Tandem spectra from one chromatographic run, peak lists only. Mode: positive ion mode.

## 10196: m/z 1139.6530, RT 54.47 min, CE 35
1121.5913 / 41; 1111.6167 / 2; 1082.6459 / 1; 1081.6086 / 100; 1053.5973 / 3; 1010.7186 / 3; 914.5632 / 1; 879.4475 / 1

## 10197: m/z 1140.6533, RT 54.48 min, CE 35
1122.6610 / 37; 1121.6777 / 36; 1112.6897 / 3; 1111.6816 / 3; 1082.6438 / 84; 1081.6394 / 100; 1054.7109 / 2; 1053.6995 / 2; 1011.6157 / 3; 1010.5604 / 4

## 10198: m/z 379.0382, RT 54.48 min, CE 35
310.9897 / 100; 309.9893 / 31

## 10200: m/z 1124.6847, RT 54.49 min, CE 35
1106.6414 / 25; 1105.6671 / 19; 1096.8022 / 4; 1095.7571 / 3; 1066.6462 / 100; 1065.6840 / 83; 1038.5896 / 4; 1037.6140 / 2; 995.5996 / 8; 994.6456 / 7

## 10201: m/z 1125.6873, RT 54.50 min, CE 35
1107.7554 / 17; 1106.6674 / 24; 1097.7307 / 2; 1096.6691 / 4; 1067.6484 / 66; 1066.6398 / 100; 1039.6431 / 2; 1038.6536 / 3; 996.7092 / 5; 995.6725 / 6

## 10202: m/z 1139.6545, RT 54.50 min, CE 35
1121.6443 / 38; 1111.5720 / 3; 1081.6147 / 100; 1053.5867 / 3; 1010.5132 / 4; 914.5795 / 1

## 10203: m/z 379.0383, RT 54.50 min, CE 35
310.9747 / 100; 309.9867 / 30

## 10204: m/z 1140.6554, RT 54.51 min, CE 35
1122.6676 / 27; 1121.6818 / 37; 1112.6785 / 2; 1111.6593 / 3; 1082.6377 / 70; 1081.6777 / 100; 1054.6882 / 2; 1053.7041 / 3; 1011.6184 / 2; 1010.5986 / 4

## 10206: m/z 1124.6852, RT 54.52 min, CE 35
1106.6829 / 25; 1105.6909 / 17; 1096.7827 / 4; 1095.7881 / 4; 1066.6597 / 100; 1065.6987 / 82; 1038.7283 / 4; 1037.7373 / 3; 995.6235 / 6; 994.5769 / 6

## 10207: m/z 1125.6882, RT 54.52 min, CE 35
1107.6598 / 17; 1106.6633 / 25; 1097.7708 / 3; 1096.7097 / 4; 1067.6534 / 64; 1066.6582 / 100; 1065.8362 / 9; 1038.6896 / 4; 996.5757 / 4; 995.5721 / 8

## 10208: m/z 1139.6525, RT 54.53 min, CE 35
1121.6416 / 39; 1111.5396 / 3; 1082.7404 / 1; 1081.6082 / 100; 1053.5629 / 3; 1010.6653 / 4; 914.6578 / 1

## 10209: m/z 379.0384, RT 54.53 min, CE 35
310.9695 / 100; 309.9974 / 32

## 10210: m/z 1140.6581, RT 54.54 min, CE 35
1122.6422 / 38; 1121.6504 / 32; 1112.6331 / 4; 1111.5447 / 3; 1082.6342 / 100; 1081.6638 / 84; 1054.6801 / 3; 1053.6445 / 2; 1011.5128 / 4; 1010.5602 / 4

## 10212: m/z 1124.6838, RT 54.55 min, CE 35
1106.6985 / 24; 1105.7196 / 22; 1096.6840 / 3; 1095.7819 / 4; 1066.6562 / 97; 1065.7101 / 100; 1038.6466 / 4; 1037.6426 / 3; 995.7313 / 6; 994.6423 / 7

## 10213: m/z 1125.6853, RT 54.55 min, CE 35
1107.7188 / 17; 1106.6619 / 25; 1097.6791 / 3; 1096.6016 / 4; 1067.6284 / 61; 1066.6758 / 100; 1065.9708 / 13; 1038.6780 / 4; 996.6145 / 3; 995.6614 / 7

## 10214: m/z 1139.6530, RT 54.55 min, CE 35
1121.6481 / 38; 1111.6073 / 3; 1082.5249 / 1; 1081.5981 / 100; 1077.6230 / 1; 1053.6469 / 3; 1010.6058 / 4; 914.6669 / 1; 879.4877 / 1

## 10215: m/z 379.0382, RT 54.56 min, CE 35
310.9620 / 100; 309.9786 / 33

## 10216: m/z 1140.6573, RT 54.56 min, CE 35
1122.6609 / 35; 1121.6753 / 40; 1112.7224 / 2; 1111.6843 / 2; 1082.6587 / 88; 1081.6644 / 100; 1054.6187 / 2; 1053.5588 / 3; 1011.6226 / 4; 1010.5942 / 4

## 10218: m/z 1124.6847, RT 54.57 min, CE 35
1106.6799 / 21; 1105.6865 / 22; 1096.7390 / 3; 1095.6703 / 3; 1066.6515 / 81; 1065.6909 / 100; 1038.6768 / 3; 1037.6924 / 3; 995.6570 / 5; 994.6406 / 8

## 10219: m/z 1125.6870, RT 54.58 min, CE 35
1107.6492 / 29; 1106.6354 / 20; 1097.6624 / 4; 1096.6665 / 2; 1067.6873 / 100; 1066.6008 / 100; 1039.7628 / 4; 1038.7195 / 3; 996.7161 / 7; 995.5735 / 6

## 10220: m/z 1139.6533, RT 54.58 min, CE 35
1121.6255 / 37; 1111.5507 / 3; 1082.6296 / 2; 1081.6055 / 100; 1053.5582 / 3; 1010.5787 / 4; 914.5153 / 1

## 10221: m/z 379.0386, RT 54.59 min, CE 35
310.9680 / 100; 309.9654 / 31

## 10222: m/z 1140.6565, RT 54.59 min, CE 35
1122.6619 / 34; 1121.6692 / 38; 1112.7620 / 2; 1111.6924 / 3; 1082.6580 / 85; 1081.6958 / 100; 1054.6072 / 3; 1053.5737 / 3; 1011.6814 / 4; 1010.6000 / 4

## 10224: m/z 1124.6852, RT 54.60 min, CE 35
1106.6959 / 25; 1105.7188 / 24; 1096.7158 / 4; 1095.5830 / 3; 1066.6580 / 98; 1065.6970 / 100; 1038.6648 / 4; 1037.5957 / 4; 995.6235 / 7; 994.5309 / 8

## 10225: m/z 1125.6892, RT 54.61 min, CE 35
1107.6843 / 17; 1106.6554 / 18; 1097.6628 / 2; 1096.6121 / 4; 1067.6147 / 68; 1066.5706 / 100; 1039.7935 / 3; 1038.7137 / 3; 996.6283 / 5; 995.5540 / 7

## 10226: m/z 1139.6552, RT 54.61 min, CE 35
1121.6234 / 41; 1111.5811 / 3; 1082.5193 / 2; 1081.6720 / 100; 1081.0450 / 8; 1053.6053 / 3; 1010.5481 / 4; 914.5798 / 1

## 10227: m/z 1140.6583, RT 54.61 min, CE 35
1122.6582 / 34; 1121.6702 / 36; 1112.7882 / 3; 1111.6655 / 3; 1082.6316 / 83; 1081.6981 / 100; 1054.6211 / 3; 1053.6017 / 3; 1011.6290 / 3; 1010.5334 / 5

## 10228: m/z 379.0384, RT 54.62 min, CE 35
311.0020 / 100; 309.9950 / 31

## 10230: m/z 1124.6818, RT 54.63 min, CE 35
1106.6787 / 26; 1105.7057 / 21; 1096.7179 / 4; 1095.6226 / 3; 1066.6752 / 100; 1065.7141 / 96; 1038.7646 / 4; 1037.6609 / 3; 995.7423 / 7; 994.6880 / 7

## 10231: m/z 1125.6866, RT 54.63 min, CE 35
1107.6926 / 20; 1106.6348 / 22; 1097.7030 / 3; 1096.6466 / 5; 1067.6420 / 71; 1066.6409 / 100; 1039.6493 / 2; 1038.7952 / 3; 996.7604 / 4; 995.6250 / 6

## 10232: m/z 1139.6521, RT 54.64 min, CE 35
1121.6326 / 38; 1111.6738 / 3; 1082.6841 / 1; 1081.6143 / 100; 1053.5607 / 3; 1010.6924 / 4; 914.5333 / 1

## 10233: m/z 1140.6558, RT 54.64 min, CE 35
1122.6666 / 40; 1121.6970 / 29; 1112.6881 / 3; 1111.6125 / 2; 1082.6458 / 100; 1081.6365 / 79; 1054.7283 / 2; 1053.7504 / 2; 1011.4762 / 3; 1010.4905 / 3

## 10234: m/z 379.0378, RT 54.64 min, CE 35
310.9675 / 100; 310.0420 / 43

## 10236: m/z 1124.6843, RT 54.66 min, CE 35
1106.6744 / 25; 1105.6810 / 20; 1096.7582 / 3; 1095.6293 / 3; 1066.6813 / 100; 1065.6678 / 89; 1038.6335 / 4; 1037.7341 / 3; 995.6202 / 6; 994.5708 / 6

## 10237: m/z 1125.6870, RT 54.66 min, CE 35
1107.7477 / 15; 1106.6725 / 23; 1097.7419 / 2; 1096.7102 / 3; 1067.6514 / 60; 1066.6653 / 100; 1039.8296 / 3; 1038.8556 / 2; 996.6559 / 4; 995.6143 / 7

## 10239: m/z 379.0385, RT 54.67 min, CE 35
310.9449 / 100; 309.9844 / 31

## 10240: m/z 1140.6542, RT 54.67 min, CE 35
1122.6274 / 36; 1121.6228 / 36; 1112.5842 / 2; 1111.5547 / 3; 1082.6003 / 90; 1081.6080 / 100; 1054.6672 / 3; 1053.7090 / 2; 1011.5575 / 4; 1010.5229 / 4

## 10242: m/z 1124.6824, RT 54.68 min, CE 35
1106.6602 / 22; 1105.6812 / 24; 1096.6655 / 3; 1095.6755 / 4; 1066.6641 / 77; 1065.6534 / 100; 1038.7394 / 3; 1037.6897 / 3; 995.6832 / 6; 994.5745 / 7

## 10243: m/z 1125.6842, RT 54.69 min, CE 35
1107.6633 / 26; 1106.6007 / 24; 1097.5793 / 4; 1096.5394 / 4; 1067.6450 / 97; 1066.5808 / 100; 1039.6511 / 4; 1038.6389 / 3; 996.6198 / 6; 995.6758 / 7

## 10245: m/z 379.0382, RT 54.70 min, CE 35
310.9848 / 100; 310.0066 / 34

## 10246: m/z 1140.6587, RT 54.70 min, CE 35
1122.6567 / 42; 1121.7003 / 35; 1112.7778 / 3; 1111.6877 / 3; 1082.6537 / 100; 1081.6670 / 92; 1054.6602 / 2; 1053.6345 / 3; 1011.6274 / 4; 1010.6335 / 5

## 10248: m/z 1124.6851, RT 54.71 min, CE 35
1106.6434 / 26; 1105.6321 / 22; 1096.7544 / 3; 1095.7334 / 3; 1066.6656 / 93; 1065.6499 / 100; 1038.7134 / 4; 1037.6702 / 4; 995.6836 / 7; 994.5989 / 7

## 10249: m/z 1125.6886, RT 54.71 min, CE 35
1107.7150 / 25; 1106.6442 / 20; 1097.6713 / 4; 1096.6211 / 4; 1067.6729 / 99; 1066.6436 / 100; 1039.6766 / 3; 996.7161 / 6; 995.6584 / 7; 864.6179 / 3

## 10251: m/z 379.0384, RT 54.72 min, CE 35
310.9502 / 100; 309.9737 / 31

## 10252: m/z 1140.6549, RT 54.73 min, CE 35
1122.6169 / 36; 1121.6033 / 34; 1112.5990 / 2; 1111.6360 / 3; 1082.6357 / 86; 1081.6074 / 100; 1054.6016 / 2; 1053.6254 / 3; 1011.6532 / 3; 1010.6085 / 4

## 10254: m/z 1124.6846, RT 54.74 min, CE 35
1106.6462 / 26; 1105.6965 / 21; 1096.5940 / 3; 1066.6515 / 100; 1065.6895 / 89; 1038.6350 / 4; 1037.6953 / 3; 995.7178 / 7; 994.6443 / 7; 863.4902 / 3

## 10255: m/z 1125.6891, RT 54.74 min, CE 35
1107.7146 / 24; 1106.6807 / 22; 1097.7271 / 2; 1096.6504 / 3; 1067.6709 / 85; 1066.6221 / 100; 1039.6519 / 4; 1038.6427 / 2; 996.6715 / 5; 995.6395 / 7

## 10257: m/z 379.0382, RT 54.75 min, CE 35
310.9806 / 100; 310.0515 / 37

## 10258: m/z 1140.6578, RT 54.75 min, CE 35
1122.6548 / 40; 1121.6714 / 34; 1112.8640 / 2; 1111.9797 / 3; 1082.6372 / 100; 1081.6248 / 88; 1054.6068 / 3; 1053.6384 / 3; 1011.5000 / 4; 1010.5745 / 4

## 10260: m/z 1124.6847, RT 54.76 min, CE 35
1106.6582 / 24; 1105.6838 / 24; 1096.6737 / 3; 1095.6818 / 3; 1066.6205 / 100; 1065.6279 / 93; 1038.7064 / 3; 1037.6646 / 3; 995.7551 / 6; 994.6421 / 7

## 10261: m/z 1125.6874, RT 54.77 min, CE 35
1107.7051 / 13; 1106.6814 / 24; 1097.8086 / 2; 1096.6414 / 4; 1067.6377 / 52; 1066.6399 / 100; 1039.6401 / 2; 1038.6970 / 3; 996.6078 / 3; 995.6761 / 6

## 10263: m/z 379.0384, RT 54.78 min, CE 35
311.0129 / 100; 310.0053 / 31

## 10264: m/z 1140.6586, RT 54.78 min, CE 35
1122.6573 / 31; 1121.6710 / 37; 1112.7137 / 2; 1111.6569 / 2; 1082.6465 / 76; 1081.6680 / 100; 1054.7130 / 3; 1053.6548 / 2; 1011.5704 / 3; 1010.5690 / 3

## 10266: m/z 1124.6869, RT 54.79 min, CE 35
1106.7217 / 24; 1105.7864 / 17; 1096.7791 / 4; 1095.5957 / 3; 1066.6675 / 100; 1065.7091 / 67; 1038.7607 / 4; 995.6274 / 6; 994.5782 / 5; 864.5483 / 2

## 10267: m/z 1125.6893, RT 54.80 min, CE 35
1107.7148 / 21; 1106.7832 / 20; 1097.6953 / 3; 1096.6959 / 4; 1067.6405 / 85; 1066.6359 / 100; 1039.7361 / 3; 1038.7462 / 3; 996.6777 / 5; 995.6801 / 6

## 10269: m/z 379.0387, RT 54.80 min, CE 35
310.9513 / 100; 309.9938 / 33

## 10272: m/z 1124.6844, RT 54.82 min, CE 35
1106.6624 / 27; 1105.6270 / 13; 1096.7091 / 3; 1095.6903 / 2; 1066.6978 / 100; 1065.7715 / 71; 1038.6342 / 4; 995.6434 / 8; 994.5674 / 5; 863.6046 / 3

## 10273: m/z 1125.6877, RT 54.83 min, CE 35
1107.6415 / 20; 1106.6543 / 21; 1097.8086 / 3; 1096.7098 / 4; 1067.6229 / 69; 1066.5828 / 100; 1039.6642 / 3; 1038.7328 / 3; 996.7305 / 4; 995.6577 / 6

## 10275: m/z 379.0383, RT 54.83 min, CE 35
311.0105 / 100; 310.0110 / 33

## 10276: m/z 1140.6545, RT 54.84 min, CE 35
1122.6260 / 31; 1121.6536 / 39; 1112.7627 / 2; 1111.6482 / 3; 1082.6428 / 81; 1081.6187 / 100; 1054.6465 / 3; 1053.6091 / 3; 1011.6255 / 3; 1010.6611 / 5

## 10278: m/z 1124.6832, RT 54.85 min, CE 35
1106.6902 / 20; 1105.7281 / 22; 1096.6621 / 4; 1095.7172 / 3; 1066.6630 / 86; 1065.6591 / 100; 1038.6591 / 3; 1037.7125 / 3; 995.6777 / 7; 994.5162 / 7

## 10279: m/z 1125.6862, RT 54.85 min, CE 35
1107.6785 / 14; 1106.6149 / 28; 1096.7037 / 4; 1067.6814 / 51; 1066.7673 / 100; 1066.1631 / 27; 1038.6780 / 4; 996.6326 / 3; 995.5854 / 10; 864.5424 / 2

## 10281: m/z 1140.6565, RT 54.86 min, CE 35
1122.6572 / 44; 1121.6960 / 29; 1112.6326 / 3; 1111.6956 / 2; 1083.6223 / 2; 1082.6586 / 100; 1081.6433 / 85; 1054.6635 / 4; 1011.6055 / 3; 1010.5405 / 5

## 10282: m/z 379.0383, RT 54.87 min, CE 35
310.9903 / 100; 310.0610 / 35

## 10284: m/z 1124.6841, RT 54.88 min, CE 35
1106.6924 / 26; 1105.7092 / 15; 1096.7510 / 5; 1095.6578 / 2; 1066.6035 / 100; 1065.6293 / 62; 1038.5979 / 3; 1037.6299 / 2; 995.6700 / 8; 994.6157 / 4

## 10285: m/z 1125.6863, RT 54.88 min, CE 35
1107.6357 / 26; 1106.6390 / 15; 1097.6818 / 4; 1096.6610 / 3; 1067.6090 / 100; 1066.5739 / 75; 1039.5861 / 3; 1038.6118 / 2; 996.6392 / 5; 995.6810 / 5

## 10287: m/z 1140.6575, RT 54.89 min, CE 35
1122.6455 / 38; 1121.6403 / 40; 1112.6564 / 3; 1111.5466 / 3; 1082.6166 / 94; 1081.6168 / 100; 1054.6075 / 3; 1053.6693 / 3; 1011.6229 / 3; 1010.6045 / 4

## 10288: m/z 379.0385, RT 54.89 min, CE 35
310.9583 / 100; 310.0481 / 41

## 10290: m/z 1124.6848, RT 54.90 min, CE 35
1106.6423 / 23; 1105.6843 / 22; 1096.7004 / 3; 1095.5662 / 3; 1066.6226 / 100; 1065.6342 / 81; 1038.6670 / 3; 1037.6154 / 3; 995.5542 / 7; 994.6196 / 6

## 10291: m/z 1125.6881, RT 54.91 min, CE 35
1107.7056 / 26; 1106.6725 / 26; 1096.6984 / 4; 1067.6625 / 99; 1066.7468 / 100; 1066.0457 / 17; 1039.6722 / 4; 1038.6375 / 4; 996.6401 / 6; 995.5154 / 10

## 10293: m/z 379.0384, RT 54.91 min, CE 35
311.0147 / 100; 310.1576 / 42

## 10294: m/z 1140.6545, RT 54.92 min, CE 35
1122.6482 / 38; 1121.6544 / 40; 1112.7365 / 2; 1111.6274 / 3; 1082.6522 / 89; 1081.6465 / 100; 1054.6816 / 2; 1053.6287 / 2; 1011.6835 / 4; 1010.5312 / 3

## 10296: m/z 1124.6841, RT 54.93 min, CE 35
1106.6665 / 22; 1105.7974 / 16; 1096.6724 / 5; 1066.6340 / 100; 1065.6362 / 51; 1062.7087 / 2; 1038.6423 / 3; 995.5995 / 8; 994.5850 / 5; 863.5420 / 2

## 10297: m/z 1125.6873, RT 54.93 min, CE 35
1107.6499 / 19; 1106.6665 / 28; 1096.5791 / 3; 1067.6394 / 63; 1066.6945 / 100; 1066.0868 / 25; 1039.6344 / 4; 1038.5981 / 4; 996.5881 / 4; 995.6920 / 7

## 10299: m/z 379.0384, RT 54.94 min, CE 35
310.9830 / 100; 310.0159 / 32

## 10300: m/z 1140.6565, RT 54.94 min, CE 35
1122.6279 / 39; 1121.6733 / 29; 1112.6187 / 4; 1111.6731 / 2; 1082.6329 / 100; 1081.6140 / 84; 1054.6719 / 3; 1053.7295 / 3; 1011.6780 / 3; 1010.6251 / 4

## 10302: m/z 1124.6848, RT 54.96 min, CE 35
1106.6772 / 23; 1105.7725 / 21; 1096.6860 / 4; 1095.6862 / 3; 1066.6635 / 100; 1065.6798 / 83; 1038.7484 / 4; 1037.6899 / 4; 995.6538 / 8; 994.6074 / 6

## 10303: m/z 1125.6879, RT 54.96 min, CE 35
1107.6760 / 14; 1106.6548 / 22; 1097.6447 / 2; 1096.6676 / 3; 1067.6135 / 53; 1066.6133 / 100; 1039.6626 / 2; 1038.5756 / 3; 996.6274 / 4; 995.6823 / 6

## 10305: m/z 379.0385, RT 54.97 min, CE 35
311.0033 / 100; 309.9860 / 32

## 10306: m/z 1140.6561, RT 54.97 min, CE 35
1122.7014 / 45; 1121.6115 / 29; 1112.6470 / 4; 1111.6025 / 2; 1082.6362 / 100; 1081.5936 / 88; 1054.6722 / 3; 1053.6910 / 3; 1011.5156 / 5; 1010.5472 / 5

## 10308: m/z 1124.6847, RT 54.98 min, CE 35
1106.7062 / 26; 1105.7141 / 17; 1096.6891 / 4; 1095.5703 / 3; 1066.6682 / 100; 1065.6646 / 81; 1038.7106 / 4; 995.6360 / 7; 994.5918 / 6; 863.5685 / 3

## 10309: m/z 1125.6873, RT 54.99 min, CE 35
1107.7078 / 12; 1106.6348 / 24; 1097.6556 / 2; 1096.6692 / 4; 1067.6442 / 46; 1066.6394 / 100; 1039.7339 / 2; 1038.6964 / 3; 996.7061 / 3; 995.6470 / 7

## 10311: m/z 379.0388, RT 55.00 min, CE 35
310.9099 / 100; 309.9325 / 30

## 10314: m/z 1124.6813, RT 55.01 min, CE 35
1106.6560 / 23; 1105.6655 / 23; 1096.7266 / 3; 1095.6852 / 3; 1066.6506 / 97; 1065.6516 / 100; 1038.7030 / 4; 1037.6565 / 3; 995.6965 / 7; 994.6504 / 7

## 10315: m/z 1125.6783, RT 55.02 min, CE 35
1107.6553 / 24; 1106.6730 / 24; 1097.7499 / 5; 1096.6316 / 4; 1067.6770 / 87; 1066.7026 / 100; 1065.9497 / 10; 1038.6680 / 3; 996.6633 / 6; 995.5752 / 7

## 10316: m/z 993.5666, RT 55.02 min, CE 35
965.5652 / 44; 950.5540 / 100; 932.3043 / 15; 918.3733 / 13; 905.6381 / 16; 863.2700 / 34; 852.7688 / 31; 623.7988 / 8; 570.4371 / 69; 550.1058 / 26

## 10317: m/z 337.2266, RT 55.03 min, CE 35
319.3229 / 42; 306.1752 / 32; 305.0666 / 51; 301.1978 / 30; 296.3010 / 100; 292.0526 / 35; 277.1521 / 32; 234.7433 / 32; 164.1709 / 98; 162.0591 / 38

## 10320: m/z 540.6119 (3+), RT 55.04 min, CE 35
736.2468 / 85; 525.0273 / 43; 522.5991 / 100; 490.3352 / 31; 409.0494 / 48; 399.6410 / 20; 327.3696 / 59; 297.4480 / 18

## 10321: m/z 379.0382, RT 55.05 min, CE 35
310.9773 / 100; 310.0749 / 40

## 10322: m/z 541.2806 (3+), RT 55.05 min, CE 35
736.8951 / 100; 680.2510 / 6; 525.8488 / 7; 509.9987 / 8; 498.3574 / 2; 497.6928 / 1; 492.0920 / 1; 491.4918 / 12; 482.1695 / 2; 454.0242 / 2

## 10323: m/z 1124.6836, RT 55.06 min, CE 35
1106.7292 / 31; 1105.6606 / 14; 1096.6594 / 5; 1095.6793 / 2; 1066.6948 / 100; 1065.7817 / 79; 1038.7833 / 4; 995.5477 / 11; 994.5984 / 5; 864.4541 / 3

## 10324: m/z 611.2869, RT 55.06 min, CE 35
578.3132 / 31; 450.2049 / 24; 449.2461 / 99; 448.2354 / 42; 437.1450 / 12; 399.3431 / 22; 398.2750 / 100; 397.2838 / 46; 366.1966 / 12; 195.0739 / 15

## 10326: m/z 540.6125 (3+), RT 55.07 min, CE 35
1066.4402 / 7; 808.5109 / 5; 736.6161 / 100; 670.6207 / 7; 626.4685 / 4; 529.2472 / 18; 519.6721 / 10; 509.6182 / 13; 489.4296 / 14; 483.6740 / 13

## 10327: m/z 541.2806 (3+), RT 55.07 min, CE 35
737.4383 / 10; 736.7850 / 100; 680.1655 / 5; 582.9833 / 3; 525.5994 / 8; 509.9216 / 9; 498.1176 / 4; 491.6285 / 10; 491.0081 / 2; 482.2313 / 2

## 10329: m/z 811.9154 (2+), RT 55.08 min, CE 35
1166.5599 / 12; 1165.5612 / 17; 788.7542 / 23; 737.4885 / 100; 736.7446 / 71; 723.6039 / 11; 722.8355 / 9; 680.9635 / 40; 680.2820 / 38; 666.2988 / 11

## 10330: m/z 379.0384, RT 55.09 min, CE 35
310.9876 / 100; 309.9958 / 31

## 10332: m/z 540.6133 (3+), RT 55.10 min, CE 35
1048.4646 / 11; 658.0918 / 46; 522.4471 / 13; 506.0379 / 100; 504.8969 / 15; 471.8077 / 14; 408.4329 / 7; 407.1996 / 12; 378.0317 / 7; 252.2155 / 17

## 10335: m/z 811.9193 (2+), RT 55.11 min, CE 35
1222.5389 / 9; 1165.5902 / 21; 793.5873 / 9; 788.6031 / 26; 737.5793 / 37; 736.8384 / 100; 723.5038 / 9; 722.7686 / 12; 680.4571 / 53; 666.2670 / 11

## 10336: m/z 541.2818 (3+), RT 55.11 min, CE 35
737.1128 / 100; 736.4935 / 75; 680.2373 / 11; 583.0974 / 5; 526.1104 / 6; 525.3605 / 4; 509.8678 / 14; 497.7421 / 3; 491.5290 / 19; 456.1479 / 4

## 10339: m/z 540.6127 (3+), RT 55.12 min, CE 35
809.1366 / 18; 736.2234 / 40; 513.2171 / 40; 509.3280 / 77; 492.0600 / 23; 404.7453 / 100; 292.5308 / 25; 268.3826 / 41; 252.3092 / 24; 229.2026 / 22

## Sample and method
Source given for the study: Brassica oleracea var. capitata
MS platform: LTQ-FT (Thermo Fisher Scientific)
Sample: tissue: leaf; cultivar: Satsukiou; organism: Brassica oleracea var. capitata
Study: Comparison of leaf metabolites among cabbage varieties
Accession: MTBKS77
